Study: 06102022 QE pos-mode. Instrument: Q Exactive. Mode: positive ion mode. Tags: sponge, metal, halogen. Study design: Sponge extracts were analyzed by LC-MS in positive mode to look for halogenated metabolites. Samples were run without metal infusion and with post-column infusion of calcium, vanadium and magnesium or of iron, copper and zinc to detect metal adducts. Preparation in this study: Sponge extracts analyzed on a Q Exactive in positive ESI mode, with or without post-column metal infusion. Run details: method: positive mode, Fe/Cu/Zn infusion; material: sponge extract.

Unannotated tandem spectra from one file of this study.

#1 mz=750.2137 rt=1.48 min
178.0501 667
263.0663 127
265.0818 999
293.0766 343
328.0822 87
415.1149 266
460.1347 215
468.1291 597
610.1663 416
750.2130 284

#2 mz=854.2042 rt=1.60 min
168.0655 81
178.0502 170
237.0539 62
283.0611 61
314.0661 144
342.0607 76
519.1038 80
564.1286 234
714.1580 999
854.1982 107

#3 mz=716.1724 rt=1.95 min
166.0498 95
261.0511 73
314.0653 83
316.0815 180
326.0654 111
352.0452 137
369.0728 131
546.1160 75
564.1249 999
716.1729 374

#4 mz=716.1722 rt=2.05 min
166.0499 83
261.0508 87
314.0659 93
316.0814 205
326.0657 131
341.0776 77
352.0449 119
369.0718 120
564.1248 999
716.1724 394

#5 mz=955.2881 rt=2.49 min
178.0500 735
206.0452 63
277.1181 999
328.0820 221
427.1495 196
468.1288 820
498.1510 189
567.1957 94
648.1821 104
788.2252 75

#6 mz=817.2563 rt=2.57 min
178.0499 122
206.0438 16
277.1182 324
328.0822 43
330.0972 999
331.1005 20
429.1645 27
498.1505 129
650.1973 122

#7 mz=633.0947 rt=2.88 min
127.0326 91
141.0486 125
178.0502 312
180.0651 93
185.0381 110
202.0648 999
223.0722 87
360.0054 166
432.0384 195
633.0946 83

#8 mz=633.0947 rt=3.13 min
127.0326 106
141.0484 133
178.0500 260
180.0654 103
185.0382 99
202.0649 999
209.9732 86
223.0705 84
360.0062 138
432.0382 155

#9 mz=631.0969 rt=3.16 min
127.0326 121
141.0485 113
152.0470 87
178.0501 275
180.0652 113
185.0382 111
202.0648 999
223.0713 83
358.0080 124
430.0397 189

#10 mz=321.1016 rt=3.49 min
84.9598 77
136.0344 67
182.0272 999
212.9049 73
234.8641 138
256.8946 76
274.9053 57
280.8611 66
298.8718 110
321.1017 142

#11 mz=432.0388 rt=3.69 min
131.0731 105
158.0836 495
168.0654 130
178.0498 185
195.0766 174
207.9756 999
208.0603 172
209.9913 254
237.0019 945
247.9702 204

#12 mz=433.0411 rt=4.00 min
85.0397 145
207.9753 54
250.0831 57
251.0896 83
266.0810 139
267.0856 764
268.0923 999
348.0050 204
349.0086 839
363.7810 134

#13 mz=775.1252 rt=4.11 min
194.0452 149
222.0397 180
261.0504 167
299.0551 78
316.0813 98
371.0872 999
422.0132 306
440.0239 761
468.0189 248
635.0786 125

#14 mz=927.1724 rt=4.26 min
178.0501 999
237.0024 98
328.0814 234
329.0893 62
442.0399 380
468.1289 834
470.0352 78
592.0720 81
637.0922 131
787.1239 179

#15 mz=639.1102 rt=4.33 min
162.0546 36
178.0500 101
180.0656 999
207.0763 78
207.9761 22
235.0714 308
237.0021 15
239.0005 23
444.0395 131
472.0461 66

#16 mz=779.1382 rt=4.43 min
178.0501 999
179.0537 32
206.0454 19
239.0001 44
318.0973 86
373.1030 130
444.0379 190
472.0325 50
639.0913 76
779.1396 19

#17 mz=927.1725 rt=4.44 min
178.0500 302
207.9752 31
265.0496 43
283.0606 98
301.0703 208
328.0818 112
468.1288 999
592.0723 33
787.1223 73
927.1727 50

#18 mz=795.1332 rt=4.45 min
166.0500 76
178.0501 999
179.0533 38
318.0974 99
373.1031 200
444.0379 145
472.0328 48
489.0590 87
612.0800 58
629.1077 38

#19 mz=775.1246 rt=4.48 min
85.0398 48
166.0499 147
178.0501 999
318.0974 121
328.0804 29
373.1031 306
442.0399 102
470.0349 58
582.0875 53
610.0809 42

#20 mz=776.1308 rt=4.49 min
166.0500 103
178.0501 999
179.0536 199
237.0024 86
263.0664 60
373.1030 128
374.1065 104
442.0397 485
470.0346 179
637.0944 240

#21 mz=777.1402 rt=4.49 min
178.0500 999
237.0022 40
318.0972 94
373.1029 146
442.0395 166
470.0345 51
582.0865 22
610.0812 18
637.0927 73
777.1401 22

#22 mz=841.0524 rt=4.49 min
178.0503 443
314.0654 93
505.9544 999
506.9636 499
507.9469 75
643.9831 313
645.9978 285
701.0045 91
702.0164 207
839.0312 91

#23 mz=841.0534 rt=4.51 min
178.0499 454
417.0016 62
424.0823 57
505.9541 999
506.9637 427
533.9595 67
643.9792 259
645.9985 243
702.0176 205
839.0247 66

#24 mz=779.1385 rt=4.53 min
178.0500 999
179.0535 33
239.0001 36
318.0974 90
373.1029 139
444.0378 182
472.0328 54
612.0804 24
639.0911 83
779.1390 24

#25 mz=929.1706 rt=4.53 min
178.0500 999
239.0001 100
328.0814 184
444.0376 539
468.1287 585
472.0321 86
594.0696 72
639.0900 68
789.1226 139
929.1710 84

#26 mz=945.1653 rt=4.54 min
178.0500 999
179.0531 75
263.0653 71
328.0803 191
444.0372 524
468.1290 732
472.0332 85
489.0600 208
639.0882 278
779.1381 238

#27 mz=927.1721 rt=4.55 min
178.0501 999
237.0023 113
328.0817 208
442.0396 534
468.1288 743
470.0348 91
592.0714 83
637.0936 81
787.1241 139
927.1726 72

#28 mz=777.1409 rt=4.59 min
178.0501 999
237.0023 42
318.0976 87
328.0814 20
373.1027 146
442.0400 201
470.0341 55
582.0898 25
637.0939 83
777.1363 21

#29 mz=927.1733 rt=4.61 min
178.0500 999
237.0020 105
263.0670 74
328.0821 182
442.0401 507
468.1292 816
470.0345 78
592.0702 88
637.0930 107
787.1268 136

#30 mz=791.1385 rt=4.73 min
178.0501 157
239.0002 29
328.0817 65
330.0974 999
331.1006 68
332.1041 29
444.0378 209
472.0336 44
639.0927 78
791.1401 39

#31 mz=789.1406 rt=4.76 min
178.0500 139
237.0023 30
263.0659 18
328.0817 69
330.0973 999
331.1005 20
442.0397 172
470.0345 41
637.0932 65
789.1393 32

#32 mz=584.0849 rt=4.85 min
139.0394 327
178.0502 518
195.0769 999
223.9894 277
279.0895 375
281.1050 394
291.0892 321
360.0055 463
362.0210 571
372.0049 255

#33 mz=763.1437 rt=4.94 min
178.0501 999
179.0538 36
239.0002 32
318.0975 78
373.1031 134
444.0381 193
472.0318 68
584.0848 23
612.0782 31
623.0963 120

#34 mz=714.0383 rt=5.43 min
138.0554 180
158.0840 137
166.0501 999
207.9761 78
209.9742 98
237.0024 227
239.0003 266
248.9839 78
292.0080 221
294.0060 205

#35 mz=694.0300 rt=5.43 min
138.0553 227
158.0840 80
166.0500 999
207.9760 100
233.9915 51
237.0023 350
246.9866 157
247.9703 69
292.0081 372
500.9919 49

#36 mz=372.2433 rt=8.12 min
95.0857 13
268.2635 252
269.2669 999
356.2117 22
372.2434 818

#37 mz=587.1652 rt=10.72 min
81.0703 48
93.0698 46
95.0855 47
345.1760 100
347.1714 64
349.1730 100
505.1132 73
523.1241 999
541.1352 757
546.1370 56

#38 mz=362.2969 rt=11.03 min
157.1016 90
195.1173 155
209.1329 224
210.1400 83
223.1485 153
249.1639 304
250.1713 122
251.1796 999
277.1953 74
362.2958 423

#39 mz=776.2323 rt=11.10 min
91.0574 529
167.0555 204
223.0637 318
225.0432 183
285.0098 458
299.0619 772
355.0700 999
359.0287 529
371.1014 275
429.0891 247

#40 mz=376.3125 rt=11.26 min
157.1013 92
195.1171 164
209.1330 255
210.1408 85
223.1479 121
249.1642 297
250.1709 119
251.1795 999
277.1957 93
376.3122 420

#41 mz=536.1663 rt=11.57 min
91.0574 114
149.0450 200
167.0556 255
239.0951 71
281.0509 173
283.0304 67
299.0617 999
344.9765 153
359.0286 74
415.0366 106

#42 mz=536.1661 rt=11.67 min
91.0574 111
149.0450 204
167.0555 251
239.0949 79
281.0510 190
283.0303 72
299.0616 999
344.9763 147
359.0285 78
415.0365 123
